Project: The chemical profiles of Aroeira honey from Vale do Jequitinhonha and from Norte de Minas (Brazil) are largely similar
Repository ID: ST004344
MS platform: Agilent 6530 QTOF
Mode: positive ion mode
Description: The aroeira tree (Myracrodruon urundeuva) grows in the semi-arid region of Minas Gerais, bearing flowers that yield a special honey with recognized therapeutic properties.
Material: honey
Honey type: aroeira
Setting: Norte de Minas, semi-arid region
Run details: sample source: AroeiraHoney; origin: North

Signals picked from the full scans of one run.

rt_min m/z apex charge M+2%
2.67 355.110 1.7e3 - -
2.67 740.162 1.6e3 - -
2.67 316.137 1.6e3 - -
2.67 369.101 1.6e3 - -
2.67 371.083 1.5e3 - -
2.67 613.661 1.1e3 - -
2.67 370.584 1.1e3 - -
2.68 218.103 3.9e3 - -
2.68 428.116 3.5e3 - -
2.68 434.119 3.3e3 2 -
2.68 394.170 2.8e3 - -
2.68 142.086 2.6e3 - -
2.68 382.135 2.2e3 - -
2.68 259.109 2.1e3 - -
2.68 351.124 2.1e3 - -
2.68 288.108 2.0e3 - -
2.68 425.109 1.8e3 - -
2.68 180.087 1.7e3 - -
2.68 369.030 1.6e3 - -
2.68 333.076 1.5e3 - -
2.68 453.102 1.5e3 - -
2.68 235.056 1.5e3 - -
2.68 398.045 1.0e3 - -
2.68 540.230 9.9e2 - -
2.69 263.060 4.3e3 - -
2.69 234.135 3.6e3 - -
2.69 396.186 2.5e3 - -
2.69 257.060 2.1e3 - -
2.69 188.091 2.1e3 - -
2.69 286.091 2.0e3 - -
2.69 288.143 1.9e3 - -
2.69 657.070 1.7e3 - -
2.69 364.158 1.5e3 - -
2.69 250.130 1.4e3 - -
2.69 361.162 1.4e3 - -
2.69 443.195 1.4e3 - -
2.69 680.202 1.3e3 - -
2.69 761.228 1.2e3 - -
2.69 273.027 1.1e3 - -
2.70 579.100 4.2e3 1 41
2.70 190.108 3.5e3 - -
2.70 289.001 3.3e3 - -
2.70 273.072 3.0e3 - -
2.70 234.132 2.9e3 - -
2.70 326.135 2.9e3 - -
2.70 306.155 2.5e3 - -
2.70 513.120 2.0e3 - -
2.70 264.143 1.8e3 - -
2.70 376.161 1.7e3 - -
2.70 322.151 1.5e3 - -
2.70 112.992 1.4e3 - -
2.70 280.995 1.1e3 - -
2.70 193.043 1.1e3 - -
2.70 287.125 1.0e3 - -
2.71 264.076 4.2e3 2 -
2.71 247.040 3.5e3 - -
2.71 183.049 2.6e3 - -
2.71 502.155 2.2e3 - -
2.71 664.205 2.2e3 - -
2.71 101.007 2.2e3 - -
2.71 442.113 2.1e3 - -
2.71 184.094 2.0e3 - -
2.71 156.101 1.6e3 - -
2.71 110.012 1.6e3 - -
2.71 246.130 1.6e3 - -
2.71 318.154 1.5e3 - -
2.71 275.993 1.5e3 - -
2.71 217.122 1.4e3 - -
2.71 255.070 1.4e3 - -
2.71 142.995 1.1e3 - -
2.71 347.149 1.1e3 - -
2.71 244.115 9.8e2 - -
2.72 116.046 4.3e3 - -
2.72 245.051 3.5e3 - -
2.72 533.154 3.5e3 2 -
2.72 146.023 3.1e3 - -
2.72 146.117 2.4e3 - -
2.72 243.017 1.7e3 - -
2.72 363.143 1.6e3 - -
2.72 301.051 1.6e3 - -
2.72 292.995 1.5e3 - -
2.72 190.032 1.4e3 - -
2.72 217.029 1.3e3 - -
2.72 202.108 1.2e3 - -
2.72 441.093 1.2e3 - -
2.72 103.062 1.1e3 - -
2.72 236.993 1.1e3 - -
2.72 495.131 1.1e3 - -
2.72 741.161 1.0e3 - -
2.72 295.012 3.4e3 - -
2.72 277.050 3.4e3 - -
2.72 130.086 3.2e3 - -
2.72 247.080 2.9e3 - -
2.72 182.535 2.5e3 - -
2.72 331.060 2.5e3 - -
2.72 276.143 2.1e3 - -
2.72 369.081 1.7e3 - -
2.72 723.189 1.5e3 - -
2.72 171.022 1.4e3 - -
2.72 821.162 1.3e3 - -
2.72 188.970 1.1e3 - -
2.72 213.007 1.0e3 - -
2.73 169.008 4.1e3 - -
2.73 307.011 4.0e3 - -
2.73 137.017 2.5e3 - -
2.73 759.162 2.0e3 - -
2.73 159.024 1.9e3 - -
2.73 332.966 1.7e3 - -
2.73 228.980 1.1e3 - -
2.73 222.099 1.1e3 - -
2.73 138.967 1.0e3 - -
2.74 167.023 2.7e3 - -
2.74 273.077 2.7e3 - -
2.74 229.028 2.1e3 - -
2.74 114.997 2.0e3 - -
2.74 127.071 1.6e3 - -
2.74 283.038 1.5e3 - -
2.74 199.057 1.5e3 - -
2.74 761.157 1.4e3 - -
2.74 176.969 1.2e3 - -
2.74 453.029 1.1e3 - -
2.74 273.031 1.1e3 - -
2.74 218.981 9.9e2 - -
2.75 152.986 3.7e3 - -
2.75 187.018 3.4e3 - -
2.75 140.986 2.4e3 - -
2.75 205.031 1.9e3 - -
2.75 495.019 1.9e3 - -
2.75 152.024 1.6e3 - -
2.75 140.023 1.5e3 - -
2.75 201.042 1.2e3 - -
2.75 187.971 1.1e3 - -
2.75 317.082 1.1e3 - -
2.75 302.144 1.0e3 - -
2.76 234.990 4.1e3 - -
2.76 433.020 3.9e3 - -
2.76 219.018 3.8e3 - -
2.76 145.009 3.7e3 - -
2.76 597.109 2.5e3 - -
2.76 240.942 2.1e3 - -
2.76 435.018 1.6e3 - -
2.76 244.942 1.6e3 - -
2.76 168.958 1.5e3 - -
2.76 163.063 1.3e3 - -
2.76 497.054 1.3e3 - -
2.76 114.967 1.3e3 - -
2.76 217.982 1.2e3 - -
2.76 323.007 1.1e3 - -
2.76 129.017 1.0e3 - -
2.77 381.142 2.6e3 - -
2.77 211.018 1.6e3 - -
2.77 156.020 1.3e3 - -
2.77 599.111 1.2e3 - -
2.77 193.049 1.1e3 - -
2.78 124.992 2.9e3 - -
2.78 321.050 2.6e3 - -
2.78 197.038 1.8e3 - -
2.78 377.105 1.7e3 - -
2.78 140.066 1.5e3 - -
2.78 156.957 1.4e3 - -
2.78 200.090 1.0e3 - -
2.78 139.015 1.7e3 - -
2.78 156.981 1.2e3 - -
2.78 231.016 1.2e3 - -
2.78 215.107 1.1e3 - -
2.78 306.156 1.1e3 - -
2.78 293.171 1.1e3 - -
2.78 311.005 1.0e3 - -
2.79 287.072 3.3e3 2 -
2.79 198.089 2.5e3 - -
2.79 110.070 1.7e3 - -
2.79 103.039 1.3e3 - -
2.79 422.165 1.3e3 - -
2.79 561.147 1.2e3 - -
2.79 132.102 1.0e3 - -
2.80 170.034 3.8e3 - -
2.80 161.028 3.3e3 - -
2.80 245.055 1.7e3 - -
2.80 127.073 1.4e3 - -
2.80 266.073 1.3e3 - -
2.80 210.097 1.3e3 - -
2.80 116.012 1.3e3 - -
2.80 441.179 1.3e3 - -
2.80 302.976 1.2e3 - -
2.80 229.031 1.2e3 - -
2.81 249.029 4.0e3 - -
2.81 241.029 2.1e3 - -
2.81 217.027 1.7e3 - -
2.81 140.963 1.6e3 - -
2.81 198.050 1.4e3 - -
2.81 431.097 1.3e3 - -
2.81 129.054 1.3e3 - -
2.81 267.000 1.2e3 - -
2.81 415.189 1.2e3 - -
2.81 112.955 1.1e3 - -
2.82 445.111 4.1e3 - -
2.82 173.029 3.6e3 - -
2.82 465.068 3.5e3 - -
2.82 337.022 2.8e3 - -
2.82 309.050 2.5e3 - -
